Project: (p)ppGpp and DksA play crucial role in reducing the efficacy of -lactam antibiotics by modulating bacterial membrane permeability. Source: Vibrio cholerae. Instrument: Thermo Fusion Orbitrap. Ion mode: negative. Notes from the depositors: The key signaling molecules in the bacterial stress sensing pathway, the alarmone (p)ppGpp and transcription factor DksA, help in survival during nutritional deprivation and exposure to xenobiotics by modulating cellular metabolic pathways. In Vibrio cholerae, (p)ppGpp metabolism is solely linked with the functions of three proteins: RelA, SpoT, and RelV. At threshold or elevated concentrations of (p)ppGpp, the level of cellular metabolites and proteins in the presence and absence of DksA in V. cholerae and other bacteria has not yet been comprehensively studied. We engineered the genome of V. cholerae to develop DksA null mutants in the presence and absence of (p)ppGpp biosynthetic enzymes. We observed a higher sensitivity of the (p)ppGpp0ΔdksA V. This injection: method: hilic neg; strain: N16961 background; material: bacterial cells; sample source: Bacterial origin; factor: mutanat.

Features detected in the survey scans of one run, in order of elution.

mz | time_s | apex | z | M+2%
241.083 | 93 | 2.5e4 | - | -
229.029 | 93 | 2.3e4 | - | -
300.193 | 93 | 2.3e4 | - | -
158.847 | 93 | 2.2e4 | - | -
166.837 | 93 | 2.1e4 | - | -
168.857 | 93 | 2.0e4 | - | -
161.842 | 93 | 1.9e4 | - | -
96.922 | 93 | 1.9e4 | - | -
241.119 | 93 | 1.8e4 | - | -
166.861 | 93 | 1.7e4 | - | -
202.960 | 93 | 1.5e4 | - | -
168.832 | 93 | 1.4e4 | - | -
231.045 | 93 | 1.3e4 | - | -
279.148 | 93 | 1.2e4 | - | -
144.923 | 93 | 1.2e4 | - | -
257.114 | 93 | 1.0e4 | - | -
116.072 | 93 | 9.2e3 | - | -
238.072 | 93 | 9.1e3 | - | -
114.056 | 93 | 8.1e3 | - | -
108.022 | 93 | 6.6e3 | - | -
185.155 | 93 | 6.5e3 | - | -
780.287 | 93 | 6.0e3 | - | -
140.035 | 93 | 5.7e3 | - | -
204.957 | 93 | 5.6e3 | - | -
380.889 | 93 | 5.5e3 | - | -
406.950 | 93 | 5.4e3 | - | -
111.009 | 93 | 5.1e3 | - | -
130.889 | 95 | 6.0e4 | 1 | 33
208.935 | 95 | 3.3e4 | - | -
166.984 | 95 | 2.3e4 | - | -
132.868 | 95 | 1.8e4 | - | -
336.170 | 95 | 1.7e4 | - | -
100.933 | 95 | 1.4e4 | - | -
210.932 | 95 | 1.4e4 | - | -
170.997 | 95 | 1.2e4 | - | -
220.029 | 95 | 1.2e4 | - | -
310.081 | 95 | 1.0e4 | - | -
265.133 | 95 | 9.0e3 | - | -
237.835 | 95 | 8.5e3 | - | -
221.971 | 95 | 8.4e3 | - | -
248.174 | 95 | 8.0e3 | - | -
229.156 | 97 | 4.9e4 | 1 | -
112.897 | 97 | 4.1e4 | - | -
146.867 | 97 | 4.1e4 | - | -
144.870 | 97 | 4.0e4 | - | -
144.030 | 97 | 1.4e4 | - | -
148.864 | 97 | 1.2e4 | - | -
135.971 | 97 | 1.2e4 | - | -
159.939 | 97 | 8.3e3 | - | -
116.080 | 97 | 5.9e3 | - | -
231.010 | 98 | 1.3e4 | - | -
112.040 | 98 | 7.1e3 | - | -
294.179 | 98 | 7.0e3 | - | -
110.900 | 100 | 5.1e4 | - | -
880.985 | 100 | 1.0e4 | - | -
847.473 | 100 | 8.1e3 | - | -
161.009 | 100 | 7.1e3 | - | -
185.022 | 100 | 6.7e3 | - | -
988.322 | 102 | 1.2e4 | - | -
163.902 | 104 | 1.7e4 | - | -
789.983 | 104 | 8.6e3 | - | -
130.957 | 104 | 7.7e3 | - | -
846.475 | 104 | 7.0e3 | - | -
146.997 | 106 | 3.6e4 | - | -
985.659 | 106 | 1.3e4 | - | -
166.051 | 107 | 5.1e4 | - | -
112.017 | 107 | 1.8e4 | - | -
841.740 | 107 | 1.6e4 | - | -
148.994 | 107 | 1.6e4 | - | -
300.067 | 107 | 1.4e4 | - | -
950.744 | 107 | 1.2e4 | - | -
227.104 | 107 | 8.2e3 | - | -
263.044 | 109 | 5.2e4 | - | -
182.023 | 109 | 1.5e4 | - | -
842.320 | 109 | 1.4e4 | - | -
702.975 | 109 | 1.4e4 | - | -
168.067 | 109 | 1.1e4 | - | -
449.174 | 109 | 7.7e3 | - | -
844.317 | 111 | 1.8e4 | - | -
214.908 | 111 | 1.7e4 | - | -
844.238 | 111 | 1.2e4 | - | -
986.991 | 111 | 1.0e4 | - | -
666.308 | 111 | 8.2e3 | - | -
114.894 | 111 | 8.0e3 | - | -
298.070 | 113 | 4.4e4 | - | -
265.041 | 113 | 1.7e4 | - | -
701.644 | 113 | 1.6e4 | - | -
218.903 | 113 | 1.0e4 | - | -
987.657 | 113 | 1.0e4 | - | -
473.454 | 113 | 7.9e3 | - | -
699.647 | 113 | 7.8e3 | - | -
216.906 | 114 | 2.0e4 | - | -
891.010 | 114 | 1.9e4 | - | -
845.649 | 114 | 1.4e4 | - | -
506.633 | 114 | 1.1e4 | - | -
505.967 | 114 | 1.0e4 | - | -
876.005 | 116 | 1.8e4 | - | -
764.007 | 116 | 1.7e4 | - | -
846.314 | 116 | 1.6e4 | - | -
161.905 | 116 | 1.5e4 | - | -
